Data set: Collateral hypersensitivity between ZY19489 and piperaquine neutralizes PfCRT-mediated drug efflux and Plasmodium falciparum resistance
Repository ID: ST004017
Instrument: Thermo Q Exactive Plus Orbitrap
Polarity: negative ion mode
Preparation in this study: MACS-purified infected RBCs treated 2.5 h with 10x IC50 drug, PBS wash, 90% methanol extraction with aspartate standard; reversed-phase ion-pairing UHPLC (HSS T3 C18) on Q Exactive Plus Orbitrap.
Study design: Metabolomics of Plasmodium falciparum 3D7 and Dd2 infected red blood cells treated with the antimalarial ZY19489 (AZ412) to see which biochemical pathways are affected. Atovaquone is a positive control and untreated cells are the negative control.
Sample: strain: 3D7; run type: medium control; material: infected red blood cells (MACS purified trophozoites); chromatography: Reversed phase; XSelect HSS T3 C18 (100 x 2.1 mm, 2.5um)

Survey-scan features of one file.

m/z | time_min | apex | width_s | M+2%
157.087 | 6.91 | 5.7e5 | 6 | -
98.974 | 6.92 | 2.9e5 | 21 | -
194.918 | 6.92 | 1.1e5 | 11 | -
196.951 | 6.93 | 6.3e5 | 5 | -
117.929 | 6.93 | 6.1e4 | 64 | -
140.977 | 6.94 | 7.2e5 | 25 | -
116.929 | 6.94 | 4.3e5 | 3 | -
292.917 | 6.95 | 1.7e5 | 11 | -
155.072 | 6.96 | 5.0e5 | 9 | -
98.974 | 6.97 | 3.9e5 | 3 | -
194.975 | 6.98 | 1.3e5 | 2 | -
194.942 | 6.99 | 3.5e5 | 8 | -
176.932 | 6.99 | 7.2e4 | 5 | -
194.926 | 7.00 | 7.8e4 | 6 | -
96.967 | 7.03 | 2.5e5 | 2 | -
292.915 | 7.03 | 2.1e5 | 11 | -
176.932 | 7.03 | 9.5e4 | 9 | -
292.912 | 7.03 | 7.0e4 | 11 | -
158.925 | 7.04 | 2.0e5 | 13 | -
135.045 | 7.05 | 2.7e5 | 8 | -
139.980 | 7.05 | 2.2e5 | 11 | -
194.962 | 7.06 | 8.0e4 | 9 | -
156.991 | 7.07 | 1.9e5 | 13 | -
194.927 | 7.07 | 1.4e5 | 8 | -
141.092 | 7.08 | 6.9e5 | 5 | -
292.916 | 7.08 | 2.0e5 | 7 | -
98.974 | 7.09 | 5.5e5 | 8 | -
129.092 | 7.09 | 4.0e5 | 6 | -
164.072 | 7.09 | 1.9e5 | 17 | -
194.970 | 7.09 | 7.7e4 | 6 | -
194.897 | 7.09 | 6.2e4 | 4 | -
89.024 | 7.10 | 2.9e5 | 69 | -
194.936 | 7.10 | 1.3e5 | 3 | -
194.958 | 7.10 | 8.9e4 | 3 | -
176.933 | 7.10 | 8.4e4 | 5 | -
218.140 | 7.11 | 3.6e5 | 56 | -
194.929 | 7.11 | 1.3e5 | 6 | -
155.002 | 7.12 | 1.8e5 | 10 | -
300.909 | 7.12 | 8.0e4 | 22 | -
96.987 | 7.12 | 7.4e4 | 6 | -
96.960 | 7.13 | 2.8e5 | 3 | -
195.951 | 7.13 | 2.2e5 | 23 | -
96.979 | 7.13 | 2.1e5 | 2 | -
178.940 | 7.14 | 2.8e5 | 17 | -
156.991 | 7.14 | 2.2e5 | 16 | -
220.943 | 7.14 | 1.5e5 | 31 | -
397.890 | 7.14 | 7.3e4 | 18 | -
122.966 | 7.15 | 1.1e5 | 33 | -
254.914 | 7.15 | 1.1e5 | 48 | -
334.880 | 7.15 | 8.1e4 | 23 | -
684.832 | 7.16 | 4.8e5 | 20 | -
782.809 | 7.16 | 8.7e4 | 17 | -
588.859 | 7.16 | 7.7e4 | 17 | -
176.932 | 7.17 | 1.4e5 | 8 | -
194.558 | 7.17 | 8.4e4 | 3 | -
194.951 | 7.18 | 5.6e5 | 23 | -
194.943 | 7.18 | 3.8e5 | 6 | -
194.974 | 7.18 | 1.5e5 | 11 | -
490.882 | 7.18 | 1.3e5 | 19 | -
194.955 | 7.18 | 1.0e5 | 8 | -
141.092 | 7.19 | 6.3e5 | 2 | -
194.963 | 7.19 | 7.4e4 | 2 | -
157.087 | 7.20 | 5.8e5 | 9 | -
233.155 | 7.20 | 5.1e5 | 3 | -
158.925 | 7.20 | 2.9e5 | 15 | -
292.931 | 7.20 | 2.3e5 | 21 | -
176.939 | 7.20 | 1.3e5 | 22 | -
194.931 | 7.20 | 1.2e5 | 5 | -
194.961 | 7.20 | 1.1e5 | 3 | -
195.019 | 7.20 | 1.0e5 | 2 | -
194.950 | 7.21 | 4.4e5 | 13 | -
156.103 | 7.21 | 4.0e5 | 41 | -
139.980 | 7.21 | 2.7e5 | 11 | -
132.946 | 7.21 | 1.7e5 | 8 | -
194.927 | 7.21 | 1.5e5 | 3 | -
194.942 | 7.22 | 4.7e5 | 10 | -
159.965 | 7.22 | 4.5e5 | 17 | -
398.887 | 7.22 | 2.4e5 | 29 | -
245.984 | 7.22 | 1.7e5 | 34 | -
194.965 | 7.22 | 1.6e5 | 13 | -
176.932 | 7.22 | 1.1e5 | 3 | -
100.934 | 7.22 | 1.0e5 | 29 | -
292.888 | 7.22 | 8.1e4 | 3 | -
144.030 | 7.22 | 7.9e4 | 16 | -
292.959 | 7.22 | 6.4e4 | 8 | -
171.103 | 7.23 | 7.5e5 | 57 | -
96.979 | 7.23 | 2.7e5 | 6 | -
194.975 | 7.23 | 1.9e5 | 6 | -
96.977 | 7.23 | 1.7e5 | 4 | -
96.996 | 7.23 | 1.5e5 | 12 | -
610.801 | 7.23 | 1.2e5 | 36 | -
194.967 | 7.23 | 1.2e5 | 6 | -
195.021 | 7.23 | 1.0e5 | 11 | -
96.982 | 7.23 | 9.9e4 | 7 | -
194.957 | 7.23 | 9.0e4 | 4 | -
96.987 | 7.23 | 8.5e4 | 6 | -
292.975 | 7.23 | 8.4e4 | 6 | -
194.982 | 7.23 | 7.1e4 | 12 | -
98.974 | 7.24 | 5.5e5 | 6 | -
96.971 | 7.24 | 5.2e5 | 6 | -
496.864 | 7.24 | 3.5e5 | 32 | -
96.960 | 7.24 | 2.4e5 | 7 | -
512.823 | 7.24 | 1.6e5 | 25 | -
194.954 | 7.24 | 1.3e5 | 17 | -
495.867 | 7.24 | 9.1e4 | 28 | -
292.937 | 7.24 | 6.8e4 | 17 | -
594.841 | 7.24 | 6.2e4 | 30 | -
129.092 | 7.25 | 3.8e5 | 2 | -
132.946 | 7.25 | 2.0e5 | 2 | -
185.155 | 7.25 | 1.5e5 | 51 | -
194.873 | 7.25 | 9.1e4 | 7 | -
757.922 | 7.25 | 7.9e4 | 17 | -
89.024 | 7.26 | 2.6e5 | 6 | -
176.932 | 7.27 | 9.2e4 | 8 | -
608.837 | 7.28 | 2.2e5 | 54 | -
194.919 | 7.28 | 1.2e5 | 5 | -
194.943 | 7.29 | 2.0e5 | 4 | -
130.944 | 7.30 | 1.2e5 | 45 | -
176.941 | 7.30 | 7.4e4 | 18 | -
96.980 | 7.31 | 1.0e5 | 4 | -
194.976 | 7.31 | 7.2e4 | 5 | -
132.030 | 7.31 | 6.6e4 | 9 | -
510.860 | 7.32 | 4.3e5 | 61 | -
706.814 | 7.32 | 1.4e5 | 42 | -
624.802 | 7.32 | 1.2e5 | 56 | -
155.072 | 7.35 | 4.9e5 | 65 | -
428.848 | 7.37 | 9.4e4 | 19 | -
96.977 | 7.37 | 8.4e4 | 2 | -
216.078 | 7.37 | 7.1e4 | 4 | -
129.092 | 7.38 | 3.1e5 | 29 | -
330.871 | 7.38 | 1.2e5 | 13 | -
178.973 | 7.39 | 6.5e5 | 11 | -
254.959 | 7.39 | 2.1e5 | 10 | -
216.929 | 7.40 | 7.4e5 | 21 | -
314.906 | 7.40 | 7.2e5 | 20 | -
158.119 | 7.41 | 1.4e5 | 52 | -
155.002 | 7.44 | 4.6e5 | 15 | -
230.915 | 7.44 | 6.8e4 | 9 | -
155.108 | 7.45 | 3.0e5 | 32 | -
198.918 | 7.45 | 9.5e4 | 22 | -
217.003 | 7.47 | 5.4e5 | 14 | -
366.848 | 7.48 | 6.4e4 | 15 | -
192.959 | 7.50 | 1.3e5 | 14 | -
153.869 | 7.50 | 6.6e4 | 15 | -
252.905 | 7.51 | 2.4e5 | 14 | -
268.870 | 7.51 | 1.6e5 | 14 | -
336.888 | 7.51 | 1.2e5 | 15 | -
116.973 | 7.51 | 9.9e4 | 14 | -
434.865 | 7.51 | 8.5e4 | 14 | -
97.965 | 7.55 | 6.3e4 | 14 | -
274.887 | 7.56 | 1.4e5 | 12 | -
171.041 | 7.56 | 9.2e4 | 10 | -
254.903 | 7.56 | 8.5e4 | 12 | -
326.829 | 7.56 | 6.6e4 | 11 | -
208.075 | 7.57 | 2.8e5 | 7 | 30
232.119 | 7.57 | 1.6e5 | 7 | -
192.902 | 7.59 | 1.3e5 | 10 | -
181.947 | 7.59 | 6.4e4 | 12 | -
168.914 | 7.60 | 6.6e4 | 12 | -
216.093 | 7.61 | 8.7e4 | 12 | -
156.925 | 7.62 | 4.4e5 | 12 | -
206.870 | 7.62 | 3.3e5 | 10 | -
144.035 | 7.62 | 3.3e5 | 7 | 68
144.870 | 7.62 | 2.1e5 | 8 | -
208.867 | 7.62 | 2.1e5 | 10 | -
190.905 | 7.62 | 1.9e5 | 10 | -
364.165 | 7.62 | 1.6e5 | 7 | 53
418.230 | 7.62 | 1.4e5 | 7 | -
212.887 | 7.62 | 1.4e5 | 10 | -
160.842 | 7.62 | 1.3e5 | 10 | -
362.168 | 7.62 | 1.3e5 | 7 | -
214.884 | 7.62 | 9.3e4 | 9 | -
257.096 | 7.62 | 6.6e4 | 7 | -
266.826 | 7.62 | 6.3e4 | 9 | -
369.120 | 7.62 | 6.1e4 | 7 | -
92.928 | 7.63 | 4.1e5 | 34 | -
204.092 | 7.63 | 3.4e5 | 29 | -
201.802 | 7.63 | 3.0e5 | 6 | -
94.925 | 7.63 | 2.7e5 | 34 | -
146.867 | 7.63 | 2.0e5 | 9 | -
420.227 | 7.63 | 1.9e5 | 7 | 47
253.101 | 7.63 | 1.9e5 | 7 | 108
264.174 | 7.63 | 1.8e5 | 5 | 31
193.816 | 7.63 | 1.4e5 | 6 | -
162.839 | 7.63 | 1.3e5 | 10 | -
148.864 | 7.63 | 6.5e4 | 8 | -
313.057 | 7.63 | 6.3e4 | 7 | -
134.895 | 7.65 | 6.6e5 | 12 | -
136.892 | 7.66 | 2.3e5 | 12 | -
270.140 | 7.66 | 1.5e5 | 4 | 60
135.895 | 7.66 | 8.8e4 | 5 | -
250.158 | 7.66 | 8.4e4 | 10 | -
234.798 | 7.66 | 6.2e4 | 2 | -
218.965 | 7.67 | 3.2e5 | 40 | 36
218.108 | 7.67 | 1.1e5 | 4 | -
262.114 | 7.67 | 8.9e4 | 4 | -
265.169 | 7.67 | 8.0e4 | 5 | -
174.957 | 7.68 | 9.4e4 | 9 | -
232.799 | 7.69 | 7.9e4 | 8 | -
234.803 | 7.70 | 2.2e5 | 8 | -
